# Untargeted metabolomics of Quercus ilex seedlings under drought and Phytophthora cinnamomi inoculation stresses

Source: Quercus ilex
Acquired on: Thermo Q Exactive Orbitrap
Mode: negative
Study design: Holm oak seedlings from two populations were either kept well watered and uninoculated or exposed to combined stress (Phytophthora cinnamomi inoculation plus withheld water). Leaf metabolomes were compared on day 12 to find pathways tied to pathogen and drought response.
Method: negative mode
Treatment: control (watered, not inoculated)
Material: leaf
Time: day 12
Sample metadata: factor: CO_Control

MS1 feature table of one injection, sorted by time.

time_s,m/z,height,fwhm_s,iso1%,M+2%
360,473.1660,2.0e6,4,25,-
360,547.0701,1.7e6,3,24,-
360,621.0856,1.5e6,3,39,-
360,697.0800,1.5e6,3,30,-
360,205.0116,1.3e6,3,-,-
360,635.0806,1.2e6,3,33,35
360,597.1824,9.6e5,3,28,-
360,713.0966,6.8e6,3,32,9
360,593.2083,3.6e6,3,29,-
360,547.1796,1.4e6,4,23,-
360,272.9991,1.1e6,4,-,-
360,391.1607,2.4e6,3,20,-
360,451.2075,1.4e6,3,17,-
360,567.2081,1.4e6,3,29,-
360,597.0884,9.7e5,3,36,-
361,375.1657,2.7e6,3,17,-
361,372.2500,2.1e6,3,22,-
361,589.2289,2.5e6,3,33,-
361,525.1606,1.7e6,3,28,-
361,207.0661,2.2e6,3,14,-
361,467.1770,1.4e6,3,20,-
361,165.0555,1.2e6,3,-,-
361,625.2134,1.2e6,3,44,-
361,440.2374,1.0e6,3,-,-
361,403.1144,8.4e5,3,21,-
362,649.2498,1.3e6,4,35,-
362,601.2284,1.1e6,3,37,-
362,147.0450,9.4e5,3,-,-
362,593.1488,8.4e5,3,24,-
362,603.2444,6.5e6,3,33,8
362,130.9440,3.6e6,2,-,-
362,597.2761,2.9e6,3,30,7
362,361.1502,1.3e6,4,19,-
362,455.1347,8.7e5,3,22,-
362,393.1554,1.3e6,3,21,-
362,429.1037,1.0e6,3,-,-
362,505.1695,4.2e6,3,20,4
362,499.1806,3.1e6,7,27,-
362,443.1687,2.1e6,3,20,-
362,533.1271,2.1e6,3,22,-
363,477.1399,2.3e6,3,28,-
363,419.1346,1.9e6,3,22,-
363,499.2028,8.5e5,3,25,-
363,491.1559,7.9e5,5,25,-
363,405.1764,7.1e6,3,20,-
363,473.1298,6.3e6,3,22,5
363,130.9440,3.7e6,3,-,-
363,537.1610,3.4e6,3,28,-
363,477.1036,1.3e6,3,27,-
363,605.1486,1.3e6,3,27,-
363,635.1377,1.0e6,3,28,-
363,651.1539,2.6e6,3,29,9
364,445.1688,2.8e6,8,24,-
364,793.2347,8.2e5,3,40,-
364,173.0817,2.3e6,3,11,-
364,131.0712,2.2e6,3,-,-
364,471.1867,1.9e6,3,24,-
365,591.1507,9.2e6,3,32,-
365,503.0962,1.3e6,3,31,11
365,471.0847,8.1e5,3,24,25
365,533.0856,7.9e5,3,36,-
365,465.1187,2.7e6,3,29,-
365,579.1119,1.8e6,3,34,-
365,597.2189,1.2e6,3,30,-
365,537.2183,9.7e5,3,31,-
365,555.2241,9.3e5,3,33,-
365,539.1741,8.6e5,3,20,-
365,433.1137,8.5e5,3,22,-
365,601.1195,8.5e5,3,33,-
365,113.9887,6.8e6,2,-,-
365,551.2130,2.9e6,3,31,7
365,517.1900,2.7e6,3,27,-
365,547.1796,1.3e6,3,24,-
366,511.2393,2.8e6,5,28,6
366,130.9440,3.7e6,3,-,-
366,523.2391,2.2e6,5,26,-
366,547.2389,1.6e6,3,30,-
366,579.2272,9.6e5,5,25,-
366,575.1377,8.2e5,3,26,-
366,519.1712,4.7e6,3,22,-
366,595.2029,2.8e6,3,37,-
366,447.1870,2.5e6,5,-,-
366,319.1395,1.9e6,3,-,-
366,461.1067,1.5e6,3,24,-
366,461.1452,1.4e6,3,24,-
366,587.1585,1.3e6,3,28,-
366,423.1787,8.7e5,3,24,38
367,431.1920,3.6e6,8,25,-
367,485.1794,1.7e6,3,22,16
367,447.0930,2.3e6,3,26,-
367,627.4084,1.2e6,3,44,-
367,511.1446,9.1e5,3,30,-
367,678.4052,4.6e6,3,35,8
367,600.3893,4.3e6,3,35,29
367,696.3639,2.6e6,3,44,16
367,662.3896,2.0e6,3,36,11
367,515.1758,1.0e6,4,20,-
368,503.1405,5.3e6,3,22,5
368,651.0962,2.2e6,3,32,8
368,375.1656,2.1e6,3,19,-
368,682.3482,1.3e6,3,42,17
368,505.1929,8.1e5,3,24,-
368,665.0908,2.0e6,3,30,34
368,727.0912,1.9e6,3,43,13
368,635.2534,1.0e6,4,31,-
368,627.0989,9.0e5,3,37,-
368,537.2548,3.3e6,3,27,7
368,214.1447,2.0e6,3,11,-
368,643.1300,2.0e6,3,34,-
368,601.2295,8.0e5,3,39,-
369,429.1762,2.4e6,3,27,-
369,563.1012,1.7e6,3,31,-
369,413.1086,9.7e5,3,17,-
369,813.2973,2.1e6,3,47,17
369,413.1814,1.5e6,3,24,-
369,521.2025,1.2e6,3,34,-
369,649.2499,2.0e6,3,38,10
369,551.2703,8.5e5,6,25,-
370,449.1088,4.2e6,3,22,6
370,603.2444,2.6e6,3,35,-
370,605.1660,2.1e6,3,40,9
370,525.1607,1.7e6,3,27,-
370,515.0437,9.2e5,3,28,-
370,465.1188,3.7e6,3,23,6
370,567.0806,2.3e6,3,35,10
370,579.1117,1.5e6,3,28,-
370,553.0651,1.2e6,3,40,-
371,441.1975,3.3e6,3,19,-
371,533.1061,3.2e6,3,23,6
371,471.1060,1.8e6,3,21,27
371,363.0719,1.0e6,3,19,-
371,273.0764,9.2e5,3,-,-
371,498.1254,9.0e5,3,26,-
371,477.1036,8.6e5,3,24,-
371,503.1171,4.0e6,3,24,5
371,429.1529,1.8e6,3,17,-
371,487.1455,8.1e5,3,22,-
371,445.1689,5.5e6,3,19,-
371,130.9440,4.2e6,4,-,-
371,403.1144,2.7e6,3,19,-
371,389.1239,2.7e6,3,25,-
372,617.2235,2.1e6,3,34,-
372,639.2055,1.2e6,3,34,-
372,469.1930,2.4e6,3,28,-
372,461.2390,2.0e6,9,32,-
372,575.1377,1.7e6,3,29,-
372,475.2181,9.1e5,3,-,-
372,297.1341,8.8e5,3,21,-
372,343.1394,6.5e6,3,19,2
372,461.1452,5.7e6,3,25,4
372,537.1975,2.9e6,3,25,-
372,563.2338,1.1e6,4,30,-
372,417.2131,9.0e5,2,32,-
373,473.1662,2.1e6,5,25,-
373,131.9442,8.4e5,6,-,-
373,505.0987,6.3e6,3,26,5
373,130.9440,6.2e6,5,-,-
373,379.1971,2.4e6,3,18,-
373,411.1269,9.1e5,3,-,-
373,487.1277,8.4e5,3,24,-
373,467.1685,5.5e6,3,22,-
373,405.1676,4.9e6,3,22,27
373,432.1864,1.5e6,3,19,-
373,289.1113,1.1e6,3,-,-
373,461.2030,9.0e5,4,-,-
374,479.2132,9.4e6,5,23,5
374,603.1846,3.5e6,3,34,13
374,503.1768,2.3e6,3,23,-
374,509.2233,2.2e6,5,-,-
374,541.1843,1.8e6,3,30,29
374,501.1433,1.7e6,3,37,-
374,232.9442,1.2e6,60,-,-
374,507.1866,1.1e6,3,29,-
374,808.5913,7.9e5,3,50,-
374,619.2003,8.3e6,3,32,8
374,203.1288,3.5e6,3,12,-
374,507.2078,2.1e6,3,28,-
374,397.1501,1.8e6,3,25,-
374,585.2167,1.6e6,3,30,-
374,517.1552,9.7e5,3,26,-
374,599.2343,8.9e5,3,29,-
374,429.1398,8.9e5,3,-,-
374,461.1092,8.2e5,3,-,-
375,561.0857,3.9e6,3,28,-
375,515.0801,2.8e6,3,29,6
375,601.2125,2.1e6,3,35,-
375,499.1825,1.4e6,4,29,-
375,449.1665,1.3e6,3,-,-
375,533.1872,9.8e5,3,32,-
375,813.2974,8.9e5,3,-,-
375,545.0701,1.6e6,3,29,-
375,629.2447,1.2e6,3,46,-
375,493.2289,9.0e6,4,24,4
375,613.1194,6.0e6,3,32,9
375,485.1275,2.6e6,3,23,-
375,561.2160,9.7e5,4,35,-
376,539.2133,4.0e6,3,31,6
376,501.1967,3.7e6,6,28,-
376,857.3023,1.7e6,3,52,18
376,607.2004,1.4e6,3,30,-
